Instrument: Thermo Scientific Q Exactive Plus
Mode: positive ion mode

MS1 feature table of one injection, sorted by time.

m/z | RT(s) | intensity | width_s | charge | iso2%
491.791 | 511 | 6.4e5 | 3 | 2 | -
421.770 | 511 | 5.5e5 | 4 | 2 | -
541.337 | 512 | 7.9e5 | 10 | 2 | -
532.332 | 512 | 5.2e5 | 5 | - | -
218.212 | 512 | 3.8e6 | 4 | 1 | -
174.185 | 513 | 6.2e5 | 4 | - | -
481.281 | 514 | 2.2e6 | 9 | 2 | -
470.272 | 514 | 1.2e6 | 4 | 2 | -
277.107 | 514 | 6.4e5 | 4 | - | -
249.112 | 514 | 6.3e5 | 4 | - | -
127.015 | 515 | 3.4e6 | 5 | - | -
228.136 | 515 | 2.1e6 | 5 | 1 | -
472.767 | 515 | 7.1e5 | 9 | 2 | -
205.060 | 516 | 7.3e5 | 5 | - | -
88.076 | 516 | 2.9e6 | 79 | - | -
468.249 | 516 | 1.2e6 | 4 | 1 | -
334.155 | 517 | 6.8e5 | 4 | 1 | -
479.277 | 518 | 3.0e6 | 6 | 2 | -
1004.620 | 518 | 1.1e6 | 4 | 1 | 16
563.351 | 518 | 7.2e5 | 10 | 2 | -
510.320 | 518 | 5.5e5 | 8 | 2 | -
431.191 | 519 | 2.4e6 | 4 | 1 | -
525.343 | 519 | 1.8e6 | 4 | 2 | -
476.249 | 519 | 1.5e6 | 5 | 1 | -
452.296 | 519 | 8.0e5 | 4 | 2 | -
453.173 | 519 | 6.9e5 | 5 | 1 | -
468.307 | 519 | 6.4e5 | 3 | 1 | -
513.804 | 519 | 5.9e5 | 4 | 2 | -
237.075 | 519 | 5.7e5 | 4 | - | -
384.733 | 520 | 3.1e6 | 4 | 2 | -
768.458 | 520 | 1.4e6 | 4 | 1 | 10
362.222 | 520 | 1.2e6 | 4 | - | -
376.220 | 520 | 7.5e5 | 4 | 2 | -
295.227 | 520 | 5.8e5 | 6 | 1 | -
503.294 | 521 | 2.2e6 | 9 | 2 | -
492.285 | 521 | 1.3e6 | 4 | 2 | -
607.312 | 521 | 5.2e5 | 4 | - | -
202.144 | 522 | 6.7e5 | 5 | - | -
494.780 | 523 | 7.2e5 | 9 | 2 | -
468.249 | 525 | 1.7e6 | 3 | 1 | -
547.356 | 525 | 1.6e6 | 4 | 2 | -
1048.647 | 525 | 1.1e6 | 4 | 1 | 18
585.364 | 525 | 6.6e5 | 9 | 2 | -
637.323 | 525 | 6.0e5 | 3 | - | -
501.290 | 526 | 3.0e6 | 6 | 2 | -
535.818 | 526 | 5.7e5 | 4 | 2 | -
303.170 | 527 | 3.4e6 | 5 | 1 | -
474.309 | 527 | 8.1e5 | 4 | 2 | -
309.227 | 528 | 3.7e6 | 10 | 1 | 2
326.254 | 528 | 1.1e6 | 11 | 1 | -
400.236 | 528 | 9.7e5 | 9 | 2 | -
514.298 | 528 | 8.7e5 | 4 | 2 | -
406.746 | 529 | 3.5e6 | 4 | 2 | -
525.307 | 529 | 2.0e6 | 9 | 2 | -
812.485 | 529 | 1.2e6 | 4 | 1 | -
398.233 | 529 | 9.9e5 | 4 | 2 | -
384.235 | 529 | 9.3e5 | 5 | - | -
89.060 | 529 | 5.3e5 | 14 | - | -
516.298 | 530 | 1.9e6 | 4 | 1 | 6
516.793 | 530 | 6.4e5 | 8 | 2 | -
462.197 | 530 | 6.2e5 | 14 | 1 | -
335.160 | 531 | 1.3e6 | 5 | 1 | -
255.065 | 532 | 6.4e5 | 4 | - | -
531.816 | 532 | 4.4e6 | 6 | 2 | -
523.303 | 532 | 2.4e6 | 6 | 2 | -
475.217 | 532 | 1.7e6 | 4 | 1 | -
569.370 | 532 | 1.6e6 | 4 | 2 | -
1092.673 | 532 | 1.2e6 | 3 | 1 | 15
520.275 | 532 | 1.0e6 | 6 | 1 | -
557.831 | 532 | 5.5e5 | 4 | 2 | -
607.377 | 532 | 5.4e5 | 10 | 2 | -
234.206 | 533 | 1.2e6 | 4 | 1 | -
202.144 | 534 | 1.1e6 | 5 | 1 | -
496.322 | 534 | 7.6e5 | 4 | 2 | -
324.238 | 534 | 6.6e5 | 10 | - | -
536.311 | 535 | 8.3e5 | 3 | 2 | -
547.320 | 536 | 1.7e6 | 10 | 2 | -
227.128 | 536 | 5.6e5 | 4 | - | -
262.165 | 536 | 5.5e5 | 4 | - | -
303.170 | 536 | 3.6e6 | 5 | 1 | 2
422.249 | 536 | 1.1e6 | 9 | 2 | -
267.123 | 537 | 1.5e6 | 4 | 1 | -
303.134 | 537 | 5.8e5 | 9 | 1 | -
428.759 | 538 | 3.5e6 | 4 | 2 | -
390.922 | 538 | 1.3e6 | 4 | 3 | -
420.246 | 538 | 1.1e6 | 4 | 2 | -
856.510 | 538 | 8.6e5 | 3 | 1 | -
406.248 | 538 | 6.9e5 | 4 | - | -
538.806 | 538 | 6.4e5 | 9 | 2 | -
553.830 | 539 | 3.8e6 | 6 | 2 | -
545.316 | 539 | 2.2e6 | 6 | 2 | -
379.571 | 539 | 1.5e6 | 4 | 3 | -
373.896 | 539 | 1.2e6 | 4 | 3 | -
591.384 | 539 | 9.2e5 | 4 | 2 | -
1136.700 | 539 | 8.0e5 | 4 | 1 | 20
385.247 | 539 | 7.1e5 | 4 | 3 | -
518.335 | 540 | 6.1e5 | 4 | 2 | -
558.324 | 541 | 8.6e5 | 4 | 2 | -
637.323 | 542 | 5.7e5 | 3 | - | -
364.223 | 542 | 5.2e5 | 5 | 1 | -
569.333 | 543 | 1.6e6 | 9 | 2 | -
506.223 | 543 | 8.1e5 | 12 | 1 | -
519.243 | 544 | 1.2e6 | 5 | 1 | -
564.301 | 544 | 7.4e5 | 5 | 1 | -
394.247 | 544 | 3.7e6 | 3 | 3 | -
399.922 | 544 | 2.7e6 | 3 | 3 | -
388.571 | 544 | 2.3e6 | 3 | 3 | -
613.397 | 544 | 6.5e5 | 3 | 2 | -
560.819 | 544 | 5.8e5 | 8 | 2 | -
1180.725 | 544 | 5.6e5 | 5 | 1 | -
575.843 | 545 | 3.3e6 | 6 | 2 | -
567.329 | 545 | 1.8e6 | 5 | 2 | -
444.262 | 545 | 1.4e6 | 7 | 2 | -
395.582 | 545 | 6.4e5 | 5 | 3 | -
450.772 | 546 | 3.5e6 | 4 | 2 | -
442.259 | 546 | 1.2e6 | 4 | 2 | -
900.536 | 546 | 6.9e5 | 4 | 1 | -
428.261 | 546 | 5.4e5 | 4 | - | -
580.337 | 547 | 5.5e5 | 4 | 2 | -
403.247 | 550 | 4.1e6 | 3 | 3 | -
591.346 | 550 | 1.4e6 | 9 | 2 | -
597.856 | 551 | 2.4e6 | 6 | 2 | -
589.342 | 551 | 1.6e6 | 6 | 2 | -
410.258 | 551 | 1.4e6 | 3 | 3 | -
468.307 | 551 | 1.3e6 | 7 | 1 | -
398.907 | 551 | 5.4e5 | 5 | 3 | -
472.785 | 553 | 3.3e6 | 4 | 2 | -
466.275 | 553 | 1.3e6 | 7 | 2 | -
464.272 | 553 | 1.1e6 | 5 | 2 | -
562.361 | 553 | 5.7e5 | 4 | 2 | -
253.151 | 554 | 1.7e6 | 3 | 2 | -
613.359 | 554 | 1.3e6 | 9 | 2 | -
563.269 | 554 | 1.2e6 | 5 | 1 | -
401.698 | 554 | 1.2e6 | 4 | 2 | -
617.365 | 554 | 1.0e6 | 4 | 1 | -
550.249 | 554 | 8.3e5 | 11 | 1 | -
802.388 | 554 | 6.1e5 | 4 | 1 | -
626.379 | 556 | 3.8e6 | 3 | 2 | -
184.115 | 556 | 1.4e6 | 6 | - | -
444.293 | 556 | 5.6e5 | 3 | 3 | -
424.933 | 557 | 2.8e6 | 5 | 3 | -
619.869 | 557 | 1.9e6 | 6 | 2 | -
611.356 | 557 | 1.2e6 | 5 | 2 | -
413.582 | 557 | 1.1e6 | 5 | 3 | -
419.258 | 557 | 9.6e5 | 6 | 3 | -
407.906 | 557 | 7.5e5 | 4 | 3 | -
422.254 | 558 | 5.3e5 | 4 | - | -
494.798 | 561 | 3.1e6 | 4 | 2 | -
488.288 | 561 | 1.4e6 | 7 | 2 | -
486.285 | 561 | 1.4e6 | 4 | 2 | -
635.372 | 561 | 1.3e6 | 8 | 2 | -
458.969 | 561 | 9.0e5 | 3 | 3 | -
656.905 | 561 | 4.1e6 | 4 | 2 | -
648.392 | 561 | 2.3e6 | 4 | 2 | -
439.608 | 562 | 4.6e6 | 6 | 3 | -
650.395 | 562 | 4.3e6 | 7 | 2 | -
428.257 | 562 | 1.8e6 | 5 | 3 | -
433.933 | 562 | 1.7e6 | 6 | 3 | -
641.882 | 562 | 1.7e6 | 6 | 2 | -
633.369 | 562 | 1.1e6 | 5 | 2 | -
422.582 | 562 | 1.1e6 | 5 | 3 | -
279.180 | 563 | 8.9e5 | 10 | 1 | -
607.295 | 564 | 1.1e6 | 5 | 1 | -
594.275 | 564 | 8.7e5 | 10 | 1 | -
436.929 | 564 | 8.0e5 | 4 | - | -
431.254 | 564 | 6.4e5 | 3 | 3 | -
621.328 | 565 | 3.2e6 | 5 | 1 | 8
678.918 | 566 | 3.7e6 | 3 | 2 | -
670.405 | 566 | 2.1e6 | 3 | 2 | -
473.645 | 566 | 1.0e6 | 2 | 3 | -
672.408 | 567 | 4.2e6 | 6 | 2 | -
516.811 | 567 | 3.5e6 | 4 | 2 | -
448.608 | 567 | 2.6e6 | 5 | 3 | -
437.257 | 567 | 2.0e6 | 4 | 3 | -
508.298 | 567 | 1.7e6 | 3 | 2 | -
655.381 | 567 | 1.0e6 | 6 | 2 | -
444.268 | 567 | 8.5e5 | 7 | 3 | -
236.128 | 567 | 5.7e5 | 5 | - | -
442.933 | 568 | 2.6e6 | 4 | 3 | -
663.895 | 568 | 1.4e6 | 6 | 2 | -
510.301 | 568 | 1.4e6 | 7 | 2 | -
657.384 | 568 | 1.3e6 | 7 | 2 | -
501.787 | 568 | 6.9e5 | 5 | 2 | -
445.929 | 569 | 9.0e5 | 4 | 3 | -
451.604 | 569 | 8.8e5 | 4 | - | -
136.021 | 569 | 7.0e5 | 35 | - | -
1181.627 | 569 | 1.2e6 | 3 | 1 | 31
613.299 | 569 | 1.2e6 | 7 | 1 | -
343.165 | 569 | 1.1e6 | 5 | 1 | -
296.162 | 569 | 9.3e5 | 5 | 2 | -
695.423 | 569 | 7.5e5 | 7 | - | -
679.397 | 570 | 9.7e5 | 7 | 2 | -
700.931 | 571 | 3.2e6 | 3 | 2 | -
692.418 | 571 | 1.8e6 | 3 | 2 | -
488.319 | 571 | 8.4e5 | 3 | 3 | -
480.626 | 571 | 6.4e5 | 3 | 3 | -
463.283 | 572 | 2.7e6 | 6 | 3 | -
694.421 | 572 | 2.6e6 | 7 | 2 | -
458.943 | 572 | 1.1e6 | 6 | 3 | -
685.908 | 572 | 1.0e6 | 6 | 2 | -
